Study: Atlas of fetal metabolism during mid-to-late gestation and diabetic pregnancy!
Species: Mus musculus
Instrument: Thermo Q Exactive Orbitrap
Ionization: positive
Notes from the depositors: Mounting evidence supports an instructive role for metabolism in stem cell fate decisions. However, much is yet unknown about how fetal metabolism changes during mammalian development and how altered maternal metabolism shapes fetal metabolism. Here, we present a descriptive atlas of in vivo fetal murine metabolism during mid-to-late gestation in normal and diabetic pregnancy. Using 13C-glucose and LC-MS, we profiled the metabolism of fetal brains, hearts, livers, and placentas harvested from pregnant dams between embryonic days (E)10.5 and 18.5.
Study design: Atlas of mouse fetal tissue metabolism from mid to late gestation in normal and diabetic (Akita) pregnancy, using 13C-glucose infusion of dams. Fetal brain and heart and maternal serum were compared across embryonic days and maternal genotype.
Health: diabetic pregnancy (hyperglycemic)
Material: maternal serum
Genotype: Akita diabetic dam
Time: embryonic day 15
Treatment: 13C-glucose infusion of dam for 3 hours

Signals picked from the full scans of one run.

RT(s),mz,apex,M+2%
361,115.037,3.9e4,-
361,320.159,3.8e4,-
361,133.067,3.5e4,-
361,498.278,3.0e4,-
361,273.107,2.5e4,-
361,177.024,2.3e4,-
361,255.133,2.2e4,-
361,231.169,2.1e4,-
361,246.094,2.0e4,-
361,107.805,1.9e4,-
364,90.055,4.1e5,-
364,116.058,3.7e5,-
364,116.036,3.4e5,-
364,147.043,1.7e5,-
364,117.077,7.2e4,-
364,297.143,6.6e4,-
364,190.143,6.0e4,-
364,871.723,5.4e4,-
364,182.014,4.8e4,-
364,220.036,4.1e4,-
364,157.097,3.8e4,-
364,445.163,3.5e4,-
364,217.117,3.1e4,-
364,120.102,2.7e4,-
364,107.842,2.4e4,-
364,182.114,2.3e4,-
367,143.081,4.5e5,-
367,314.133,3.6e5,-
367,204.062,1.9e5,-
367,123.044,1.5e5,-
367,119.049,1.5e5,-
367,279.100,1.4e5,-
367,382.124,1.2e5,-
367,254.122,1.1e5,-
367,265.113,9.9e4,-
367,134.057,9.3e4,-
367,133.021,8.9e4,-
367,797.247,8.1e4,-
367,874.028,7.2e4,-
367,969.139,6.7e4,-
367,873.328,4.9e4,-
367,871.524,3.8e4,-
367,115.018,3.1e4,-
367,344.147,2.3e4,-
370,161.091,2.9e5,-
370,162.055,2.0e5,-
370,968.470,1.8e5,-
370,393.167,1.7e5,-
370,250.050,1.7e5,-
370,970.030,1.5e5,-
370,226.044,1.4e5,-
370,182.053,1.4e5,-
370,133.043,1.3e5,-
370,182.017,9.4e4,-
370,182.089,7.6e4,-
370,171.016,7.5e4,-
370,183.078,6.5e4,-
370,122.117,6.1e4,-
370,969.589,4.4e4,-
370,364.090,4.0e4,-
370,175.057,4.0e4,-
370,366.129,3.3e4,-
370,180.068,3.2e4,-
370,141.113,2.4e4,-
373,970.697,4.5e5,-
373,160.154,3.2e5,-
373,968.693,2.5e5,-
373,970.141,2.5e5,-
373,160.127,2.4e5,-
373,160.124,1.8e5,-
373,162.126,1.8e5,-
373,162.095,1.3e5,-
373,968.915,1.3e5,-
373,875.430,1.2e5,-
373,968.248,1.2e5,-
373,236.123,1.2e5,-
373,365.172,9.7e4,-
373,160.145,9.1e4,-
373,871.824,8.5e4,-
373,182.147,8.4e4,-
373,182.105,7.6e4,-
373,971.588,6.8e4,-
373,363.153,6.2e4,-
373,873.226,4.8e4,-
373,972.811,4.7e4,-
373,973.701,4.6e4,-
373,971.920,4.2e4,-
373,171.099,2.2e4,-
376,160.110,4.5e5,110
376,160.126,3.3e5,-
376,160.080,3.1e5,-
376,163.109,2.9e5,-
376,332.144,1.0e5,-
376,971.476,9.0e4,-
376,875.331,9.0e4,-
376,160.160,8.5e4,-
376,206.044,8.2e4,-
376,971.254,8.2e4,-
376,160.117,8.0e4,-
376,875.129,8.0e4,-
376,873.829,8.0e4,-
376,160.121,7.4e4,-
376,231.062,7.0e4,-
376,285.082,6.0e4,-
376,972.144,5.9e4,-
376,968.139,4.6e4,-
376,348.175,3.9e4,-
376,307.063,3.7e4,-
376,432.236,3.0e4,-
376,146.980,2.7e4,-
376,202.082,2.7e4,-
376,107.817,2.7e4,-
380,160.187,3.1e5,-
380,160.157,2.2e5,-
380,188.034,2.2e5,-
380,162.083,2.1e5,-
380,160.139,1.8e5,-
380,971.030,1.8e5,24
380,161.130,1.6e5,-
380,162.129,1.4e5,-
380,162.099,1.3e5,-
380,160.077,1.2e5,-
380,160.105,1.1e5,-
380,162.123,1.0e5,-
380,873.727,1.0e5,-
380,873.629,9.8e4,-
380,160.143,9.5e4,-
380,969.028,9.4e4,-
380,875.029,9.3e4,-
380,162.143,8.4e4,-
380,213.063,6.5e4,-
380,972.365,6.3e4,-
380,872.025,6.0e4,-
380,149.026,5.8e4,-
380,175.082,5.8e4,-
380,414.225,5.1e4,-
380,102.091,4.9e4,-
380,377.139,4.6e4,-
380,972.920,4.5e4,-
380,212.102,4.3e4,-
380,329.094,4.3e4,-
380,213.084,3.9e4,-
380,430.134,3.3e4,-
380,154.044,3.1e4,-
380,107.830,2.6e4,-
380,106.086,2.2e4,-
383,197.089,4.3e5,-
383,144.101,3.6e5,-
383,247.128,1.9e5,-
383,875.230,8.7e4,-
383,344.132,7.7e4,-
383,385.127,7.2e4,-
383,873.526,6.9e4,-
383,235.079,6.3e4,-
383,969.251,6.1e4,-
383,160.119,5.6e4,-
383,386.194,5.1e4,-
383,176.104,4.3e4,-
383,261.120,3.4e4,-
383,311.020,2.6e4,-
383,155.106,2.6e4,-
383,166.143,2.3e4,-
386,220.081,8.6e4,-
386,260.073,7.4e4,-
386,147.022,6.2e4,-
386,212.999,5.6e4,-
386,238.091,5.0e4,-
386,891.535,4.6e4,-
386,175.046,4.4e4,-
386,971.810,3.6e4,-
386,112.076,3.4e4,-
386,205.085,3.3e4,-
386,116.143,3.2e4,-
386,378.138,2.8e4,-
386,152.127,2.8e4,-
386,175.134,2.7e4,-
386,207.123,2.2e4,-
389,148.060,2.0e5,-
389,875.630,1.1e5,-
389,276.143,9.2e4,-
389,402.104,6.7e4,-
389,190.118,6.0e4,-
389,875.832,5.6e4,-
389,874.330,5.5e4,-
389,133.097,3.8e4,-
389,274.109,3.8e4,-
389,276.154,3.6e4,-
389,443.200,3.4e4,-
389,151.111,1.9e4,-
389,266.122,1.9e4,-
389,180.159,1.9e4,-
393,163.053,1.9e5,-
393,342.201,6.2e4,-
393,192.122,5.5e4,-
393,419.136,4.8e4,-
393,221.017,4.6e4,-
393,104.099,3.1e4,-
393,230.101,2.6e4,-
396,315.157,2.1e5,-
396,199.036,1.7e5,-
